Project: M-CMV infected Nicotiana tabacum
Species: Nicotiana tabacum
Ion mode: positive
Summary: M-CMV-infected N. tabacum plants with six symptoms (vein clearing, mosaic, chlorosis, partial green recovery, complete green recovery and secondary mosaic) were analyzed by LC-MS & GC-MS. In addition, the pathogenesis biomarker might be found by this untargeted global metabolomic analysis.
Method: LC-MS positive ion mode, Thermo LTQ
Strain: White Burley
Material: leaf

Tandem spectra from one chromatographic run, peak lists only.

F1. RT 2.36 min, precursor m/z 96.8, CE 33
69.1 1,
97.0 100

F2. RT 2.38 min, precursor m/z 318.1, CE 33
121.0 4,
178.9 5,
180.0 6,
187.2 15,
205.0 67,
229.1 32,
247.1 59,
265.1 100,
282.9 5,
300.9 79

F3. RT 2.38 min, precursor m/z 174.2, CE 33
71.8 9,
100.0 32,
114.0 19,
118.0 85,
119.0 6,
130.1 6,
140.8 5,
156.1 47,
157.1 20,
174.1 100

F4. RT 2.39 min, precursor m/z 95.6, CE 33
94.9 69,
96.0 100

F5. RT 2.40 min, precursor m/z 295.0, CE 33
122.0 4,
123.1 5,
166.0 5,
193.1 19,
193.8 4,
223.7 100,
232.2 2,
233.0 6,
250.6 32,
277.3 3

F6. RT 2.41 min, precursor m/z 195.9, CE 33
163.3 21,
164.0 100,
177.0 8,
178.0 5,
179.0 3,
181.7 6

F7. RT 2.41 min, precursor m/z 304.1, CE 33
199.1 17,
285.1 3,
286.8 100

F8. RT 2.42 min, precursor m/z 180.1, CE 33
131.9 11,
132.9 60,
134.0 56,
134.9 12,
145.0 4,
147.9 8,
151.0 4,
161.0 10,
162.2 22,
163.0 100

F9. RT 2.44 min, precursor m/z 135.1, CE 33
89.0 100,
106.9 5,
117.0 4,
135.0 39

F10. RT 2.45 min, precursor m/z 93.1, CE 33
60.8 26,
64.0 2,
74.8 12,
76.1 1,
92.8 100

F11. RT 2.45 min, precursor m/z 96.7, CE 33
69.0 1,
97.0 100

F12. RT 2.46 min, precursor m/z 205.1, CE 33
149.0 11,
160.1 2,
169.1 11,
170.0 23,
174.0 2,
186.1 57,
187.0 100,
188.0 7

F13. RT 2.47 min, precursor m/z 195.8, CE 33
163.1 17,
163.8 100,
177.1 10,
178.1 5,
179.1 3,
181.9 3

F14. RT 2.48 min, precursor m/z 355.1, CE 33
193.1 100

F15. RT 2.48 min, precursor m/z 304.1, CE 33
199.0 17,
285.3 4,
286.9 100

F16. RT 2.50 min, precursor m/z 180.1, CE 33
131.9 15,
132.9 58,
134.0 54,
135.0 11,
147.0 5,
148.0 6,
151.1 5,
161.1 10,
162.2 21,
163.0 100

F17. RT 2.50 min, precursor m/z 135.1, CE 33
89.0 100,
106.9 5,
117.0 3,
135.1 48

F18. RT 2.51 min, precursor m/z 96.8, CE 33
68.0 1,
69.0 1,
79.0 1,
96.8 100

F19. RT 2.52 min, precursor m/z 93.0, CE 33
60.9 15,
74.9 2,
92.9 100

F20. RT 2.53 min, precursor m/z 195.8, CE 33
163.1 16,
163.9 100,
177.1 8,
178.1 5,
179.2 3,
181.2 3,
181.9 3

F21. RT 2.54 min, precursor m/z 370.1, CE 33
353.1 100

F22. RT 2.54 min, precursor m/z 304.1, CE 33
106.9 7,
198.3 5,
199.1 15,
268.2 3,
268.8 9,
272.0 2,
285.4 3,
286.8 100

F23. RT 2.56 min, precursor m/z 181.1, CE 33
122.0 17,
132.1 7,
133.0 62,
134.0 100,
135.0 23,
136.0 17,
149.1 17,
162.1 11,
163.1 72,
164.1 35

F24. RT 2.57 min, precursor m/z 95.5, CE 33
95.0 100,
95.9 95

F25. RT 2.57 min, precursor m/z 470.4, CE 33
163.1 12,
220.2 79,
221.1 9,
234.1 10,
237.0 5,
291.3 19,
308.3 100,
309.3 17,
452.4 10,
453.4 19

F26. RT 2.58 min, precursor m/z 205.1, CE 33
149.0 11,
168.9 9,
170.0 27,
174.1 3,
186.0 48,
187.0 100,
188.0 6

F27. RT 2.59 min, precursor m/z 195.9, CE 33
163.0 13,
164.0 100,
177.1 7,
178.2 5,
181.8 4

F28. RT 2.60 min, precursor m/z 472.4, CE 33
165.1 7,
222.1 100,
223.0 11,
234.2 11,
239.2 8,
293.2 24,
310.3 42,
311.4 7,
454.5 10,
455.5 17

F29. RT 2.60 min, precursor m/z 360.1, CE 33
163.1 64,
180.0 6,
181.0 100,
197.2 5,
198.0 5,
324.5 2,
325.2 9

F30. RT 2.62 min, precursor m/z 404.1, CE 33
180.2 4,
207.1 22,
225.0 100,
386.5 4

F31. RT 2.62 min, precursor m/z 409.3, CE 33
185.1 100,
186.2 7,
246.2 4,
247.1 48,
248.2 5,
313.2 5,
341.2 4,
378.2 19,
379.1 9,
391.4 6

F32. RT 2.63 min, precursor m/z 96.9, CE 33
69.0 1,
96.9 100

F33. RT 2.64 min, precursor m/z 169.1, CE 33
150.2 9,
151.1 100,
152.1 3

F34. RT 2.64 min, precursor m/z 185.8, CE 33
110.0 100,
111.0 7,
139.0 3,
156.8 5,
167.0 41,
168.1 8

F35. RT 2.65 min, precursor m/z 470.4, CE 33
163.0 13,
220.0 100,
221.1 11,
234.2 7,
291.2 14,
308.4 95,
309.3 15,
452.3 9,
453.4 26,
454.5 7

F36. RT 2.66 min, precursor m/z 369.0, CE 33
109.9 5,
185.0 100

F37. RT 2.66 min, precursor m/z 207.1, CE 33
119.1 20,
130.0 21,
133.1 25,
161.3 30,
171.0 21,
188.1 38,
189.1 100,
190.1 19,
198.3 77,
207.2 57

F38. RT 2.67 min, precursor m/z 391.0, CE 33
206.1 5,
207.1 100

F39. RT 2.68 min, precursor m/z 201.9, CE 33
145.1 21,
155.2 11,
157.2 12,
159.2 19,
169.0 17,
174.0 11,
175.0 12,
183.1 100,
184.0 73,
185.1 82

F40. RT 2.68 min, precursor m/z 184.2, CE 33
108.9 18,
109.9 100,
139.0 2,
157.0 3,
166.0 8,
167.1 39

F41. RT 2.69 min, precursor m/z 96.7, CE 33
55.0 1,
96.9 100

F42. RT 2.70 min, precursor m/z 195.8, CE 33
163.1 17,
163.9 100,
177.1 10,
178.1 5,
179.1 3,
181.3 3,
182.0 3

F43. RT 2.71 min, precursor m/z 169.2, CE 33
140.9 23,
150.0 32,
151.1 100,
152.0 10

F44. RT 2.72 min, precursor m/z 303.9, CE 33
111.0 3,
199.0 17,
270.9 3,
285.3 3,
286.8 100

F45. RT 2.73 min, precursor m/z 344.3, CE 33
327.3 100

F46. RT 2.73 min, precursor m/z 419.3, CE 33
317.2 100,
318.2 11

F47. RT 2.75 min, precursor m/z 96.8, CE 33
67.9 1,
96.9 100

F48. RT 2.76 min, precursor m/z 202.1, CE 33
154.1 5,
155.1 29,
156.0 100,
157.0 3,
184.0 4,
185.0 12

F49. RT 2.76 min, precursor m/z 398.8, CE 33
154.0 15,
200.0 100

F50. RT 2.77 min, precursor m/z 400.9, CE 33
153.9 11,
155.0 7,
155.9 3,
200.0 100,
201.1 86,
202.0 20,
288.4 5

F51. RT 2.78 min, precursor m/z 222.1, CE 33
161.0 10,
165.1 13,
175.2 12,
177.1 14,
178.2 17,
193.2 16,
203.1 41,
204.1 100,
205.1 42,
207.1 14

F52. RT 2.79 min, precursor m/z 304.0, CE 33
199.1 21,
223.0 4,
225.2 5,
285.5 4,
286.8 100

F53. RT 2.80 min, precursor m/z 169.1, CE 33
122.1 2,
123.0 3,
136.9 3,
140.0 3,
141.1 34,
150.0 42,
151.0 100,
151.9 53

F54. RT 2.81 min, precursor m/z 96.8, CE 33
95.9 87,
97.0 100

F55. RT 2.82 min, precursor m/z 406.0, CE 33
173.1 7,
175.2 100,
227.1 25,
244.1 22,
259.2 44,
353.3 21,
361.8 13,
374.4 55,
387.2 17,
388.2 12

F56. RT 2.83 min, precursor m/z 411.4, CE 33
203.2 6,
231.1 5,
249.1 6,
353.3 100,
354.3 14

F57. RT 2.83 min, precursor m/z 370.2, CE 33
177.1 4,
335.2 100,
353.0 20

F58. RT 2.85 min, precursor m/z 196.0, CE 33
163.1 16,
163.8 100,
177.1 7,
178.0 5,
179.0 3,
181.7 6

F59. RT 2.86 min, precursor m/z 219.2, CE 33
202.1 100,
203.1 5

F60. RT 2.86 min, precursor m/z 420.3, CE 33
145.0 9,
163.0 8,
205.2 11,
217.0 15,
241.1 11,
253.0 11,
259.0 44,
270.8 21,
277.1 15,
294.9 100

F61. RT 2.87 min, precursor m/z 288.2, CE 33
160.8 8,
180.2 6,
217.1 8,
235.0 14,
252.9 88,
270.8 100

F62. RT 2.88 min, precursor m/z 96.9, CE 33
55.0 1,
68.7 1,
96.8 100

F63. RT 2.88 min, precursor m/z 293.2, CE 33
126.9 16,
144.1 42,
230.2 17,
238.7 32,
247.6 28,
249.1 91,
260.0 19,
274.0 33,
275.1 100,
276.1 18

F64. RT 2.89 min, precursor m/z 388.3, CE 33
371.3 100

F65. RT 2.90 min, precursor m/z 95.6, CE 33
94.9 76,
95.9 100

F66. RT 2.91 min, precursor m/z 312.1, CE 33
162.9 8,
294.1 7,
294.9 100

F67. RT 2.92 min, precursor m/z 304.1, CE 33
199.1 21,
285.2 4,
286.2 15,
286.8 100

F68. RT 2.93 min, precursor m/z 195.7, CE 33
163.0 18,
163.9 100,
177.1 12,
178.1 6,
179.0 4,
181.7 5

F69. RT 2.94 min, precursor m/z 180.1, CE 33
132.0 13,
133.0 53,
134.0 47,
135.0 9,
147.0 4,
148.0 7,
151.1 6,
161.0 8,
162.2 18,
163.1 100

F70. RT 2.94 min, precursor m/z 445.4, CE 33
301.3 54,
302.3 7,
315.1 33,
343.3 75,
344.3 8,
383.2 100,
384.2 20,
385.3 25,
427.3 57,
428.4 12

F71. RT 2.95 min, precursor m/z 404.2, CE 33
174.9 2,
180.0 2,
207.0 35,
225.1 100,
241.8 7

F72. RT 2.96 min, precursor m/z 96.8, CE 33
55.0 1,
68.9 1,
96.9 100

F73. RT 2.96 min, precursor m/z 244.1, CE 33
197.9 100,
199.1 7,
226.9 11

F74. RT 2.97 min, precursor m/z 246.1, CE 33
198.0 2,
199.0 9,
200.0 100,
201.0 6,
229.0 11

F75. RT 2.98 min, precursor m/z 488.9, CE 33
198.0 20,
198.9 2,
200.0 17,
244.1 100,
245.2 18,
246.1 85

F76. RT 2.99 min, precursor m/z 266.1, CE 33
190.3 14,
203.8 21,
221.0 24,
223.0 19,
233.4 15,
238.3 17,
247.3 100,
248.2 27,
249.2 45,
251.0 61

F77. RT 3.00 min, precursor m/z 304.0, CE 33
199.1 19,
244.1 3,
267.2 5,
285.1 11,
286.3 21,
287.0 100

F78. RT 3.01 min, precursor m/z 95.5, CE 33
62.0 100,
66.9 88

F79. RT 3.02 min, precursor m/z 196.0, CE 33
150.2 6,
163.9 32,
177.9 100,
179.0 2

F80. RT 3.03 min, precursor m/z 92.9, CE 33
56.9 1,
60.9 9,
74.7 3,
91.0 1,
92.9 100

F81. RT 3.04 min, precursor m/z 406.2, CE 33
151.0 4,
167.2 4,
173.1 2,
191.2 3,
209.1 100,
227.0 36,
259.1 3,
374.2 9,
389.1 5

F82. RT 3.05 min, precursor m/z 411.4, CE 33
201.1 36,
203.1 85,
231.2 16,
249.2 76,
327.2 48,
351.2 13,
353.3 10,
355.3 100,
356.3 13,
393.3 95

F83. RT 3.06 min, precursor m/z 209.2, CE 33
82.9 6,
108.9 8,
123.1 3,
133.1 6,
149.0 4,
151.0 87,
167.1 100,
168.1 5,
173.2 7,
191.1 18

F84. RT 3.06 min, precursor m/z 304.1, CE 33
199.0 17,
285.5 5,
286.9 100

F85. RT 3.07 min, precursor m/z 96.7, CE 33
68.8 1,
96.9 100

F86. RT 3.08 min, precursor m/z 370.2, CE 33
159.1 4,
177.0 18,
327.5 3,
335.2 100,
351.5 2,
352.8 55

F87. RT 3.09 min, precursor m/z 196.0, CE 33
163.2 18,
164.0 100,
177.0 8,
178.0 6,
179.0 4,
181.1 2,
181.8 5

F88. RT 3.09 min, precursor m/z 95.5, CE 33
94.9 100

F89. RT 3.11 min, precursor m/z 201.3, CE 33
71.9 3,
183.3 3,
184.2 100,
185.2 7

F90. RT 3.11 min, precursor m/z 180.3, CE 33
132.0 11,
133.0 61,
134.0 74,
135.1 16,
148.0 6,
151.1 4,
152.1 3,
161.0 8,
162.0 13,
163.1 100

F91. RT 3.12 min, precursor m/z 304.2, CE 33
199.1 16,
285.3 4,
286.9 100

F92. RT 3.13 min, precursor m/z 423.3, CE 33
261.1 100,
262.2 10

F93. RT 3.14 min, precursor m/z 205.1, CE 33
148.9 11,
169.0 10,
170.0 26,
173.1 2,
186.1 56,
187.1 100,
187.9 8

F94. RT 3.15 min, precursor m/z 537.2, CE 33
281.2 4,
301.2 3,
343.2 32,
357.3 13,
375.1 45,
503.0 4,
504.3 3,
505.2 4,
519.2 100,
520.1 4

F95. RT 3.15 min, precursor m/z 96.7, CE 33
96.0 71,
97.0 100

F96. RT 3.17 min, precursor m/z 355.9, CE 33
193.1 4,
267.0 6,
280.3 15,
281.3 10,
284.8 5,
320.4 15,
324.4 4,
337.3 6,
338.4 30,
339.1 100

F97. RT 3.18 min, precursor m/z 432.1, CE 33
199.1 36,
217.2 100,
235.1 31,
269.2 7,
321.0 7,
378.9 10,
396.7 9,
413.3 12,
414.3 22,
415.4 15

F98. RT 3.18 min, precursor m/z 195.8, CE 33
163.1 15,
163.8 100,
177.2 8,
178.1 5,
179.0 3,
181.8 4

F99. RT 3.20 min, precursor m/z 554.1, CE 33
163.1 100,
191.1 16,
203.1 96,
221.2 22,
233.1 31,
250.9 6,
339.2 7,
357.3 31,
374.9 5,
389.4 3

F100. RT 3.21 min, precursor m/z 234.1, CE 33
217.1 100

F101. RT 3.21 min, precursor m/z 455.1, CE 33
239.1 100

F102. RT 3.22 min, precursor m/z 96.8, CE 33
68.9 1,
94.9 1,
96.9 100

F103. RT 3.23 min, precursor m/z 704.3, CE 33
492.3 2,
524.4 42,
542.2 19,
654.5 4,
686.2 100

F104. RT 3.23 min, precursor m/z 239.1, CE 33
88.1 9,
133.2 21,
175.0 12,
195.2 14,
197.3 45,
207.2 20,
207.9 11,
220.1 39,
221.1 100,
222.2 15

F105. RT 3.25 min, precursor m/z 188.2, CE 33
170.0 100

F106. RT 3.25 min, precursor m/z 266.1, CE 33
231.0 100

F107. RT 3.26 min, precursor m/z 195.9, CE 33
162.9 12,
163.8 100,
177.1 10,
178.1 6,
179.1 3,
181.6 4

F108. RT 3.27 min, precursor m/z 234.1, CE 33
217.1 100

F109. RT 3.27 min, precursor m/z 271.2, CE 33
126.9 71,
149.0 23,
166.9 55,
181.0 21,
209.0 100,
225.0 26,
227.0 60,
252.2 10,
253.1 22,
254.0 9

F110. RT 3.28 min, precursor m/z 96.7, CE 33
69.1 1,
96.9 100

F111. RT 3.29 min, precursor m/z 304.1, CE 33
199.0 19,
285.3 3,
286.1 15,
286.9 100

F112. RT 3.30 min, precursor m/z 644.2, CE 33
267.3 2,
285.2 33,
411.2 3,
429.4 100,
446.6 6,
447.4 16,
465.1 2,
591.4 45,
608.2 5,
609.3 23

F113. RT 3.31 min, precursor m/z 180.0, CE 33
132.0 10,
132.9 42,
134.0 28,
135.1 5,
147.0 4,
148.2 8,
151.1 7,
161.1 10,
162.2 16,
163.0 100

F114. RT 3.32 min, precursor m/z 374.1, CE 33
127.0 29,
195.0 11,
217.0 19,
231.0 23,
234.9 9,
248.2 9,
249.1 10,
303.1 14,
320.9 46,
339.1 100

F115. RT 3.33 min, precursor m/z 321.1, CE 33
164.1 2,
181.9 100,
302.0 6,
303.1 19

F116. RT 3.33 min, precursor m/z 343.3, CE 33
160.0 5,
204.1 31,
205.2 5,
206.2 26,
207.1 100,
208.1 8,
281.1 35,
282.2 6,
325.1 29,
326.2 8

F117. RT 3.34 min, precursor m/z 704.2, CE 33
492.3 2,
524.3 34,
542.2 9,
654.5 4,
686.2 100

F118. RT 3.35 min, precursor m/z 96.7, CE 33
95.8 100,
97.0 99
